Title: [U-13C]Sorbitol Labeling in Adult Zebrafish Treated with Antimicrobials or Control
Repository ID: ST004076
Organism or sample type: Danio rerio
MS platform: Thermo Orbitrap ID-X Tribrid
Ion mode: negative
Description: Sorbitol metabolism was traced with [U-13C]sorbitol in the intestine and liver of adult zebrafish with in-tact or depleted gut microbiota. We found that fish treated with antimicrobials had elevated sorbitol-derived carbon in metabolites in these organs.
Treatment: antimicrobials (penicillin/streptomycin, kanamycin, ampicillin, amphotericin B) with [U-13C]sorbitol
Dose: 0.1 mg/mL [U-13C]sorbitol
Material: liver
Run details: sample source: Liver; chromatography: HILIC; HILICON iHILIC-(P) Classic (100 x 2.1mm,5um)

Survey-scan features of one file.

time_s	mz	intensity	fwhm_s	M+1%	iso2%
90	362.127	2.2e4	2	-	-
90	259.118	2.0e4	7	-	-
90	128.035	2.0e4	2	-	-
90	390.195	2.0e4	4	-	-
90	202.079	1.8e4	24	-	-
90	243.160	1.7e4	3	-	-
90	101.024	1.6e4	3	-	-
90	197.118	1.6e4	3	-	-
90	141.092	1.3e4	3	-	-
90	112.999	1.3e4	4	-	-
90	242.176	1.1e5	3	14	-
90	545.315	9.5e4	3	31	-
90	494.325	8.6e4	3	21	-
90	289.101	7.3e4	3	-	-
90	185.118	7.1e4	2	-	-
90	173.424	6.3e4	3	-	-
90	362.164	6.0e4	3	-	-
90	290.106	5.8e4	2	-	-
90	396.087	5.3e4	4	25	-
90	189.113	5.3e4	2	-	-
90	524.278	4.9e4	4	-	-
90	336.149	4.9e4	2	-	-
90	183.102	4.6e4	4	-	-
90	504.310	3.7e4	3	-	-
90	332.117	3.7e4	2	-	-
90	409.236	3.7e4	2	-	-
90	185.082	3.6e4	4	-	-
90	350.164	3.1e4	2	-	-
90	599.320	3.1e4	2	-	-
90	458.221	2.9e4	3	26	-
90	386.164	2.9e4	3	-	-
90	133.077	2.8e4	3	-	-
90	155.108	2.6e4	3	-	-
90	213.113	2.6e4	3	-	-
90	155.071	2.6e4	5	-	-
90	515.268	2.5e4	3	-	-
90	392.211	2.4e4	5	-	-
90	115.076	2.4e4	2	-	-
90	334.133	2.3e4	3	-	-
90	543.300	2.1e4	3	-	-
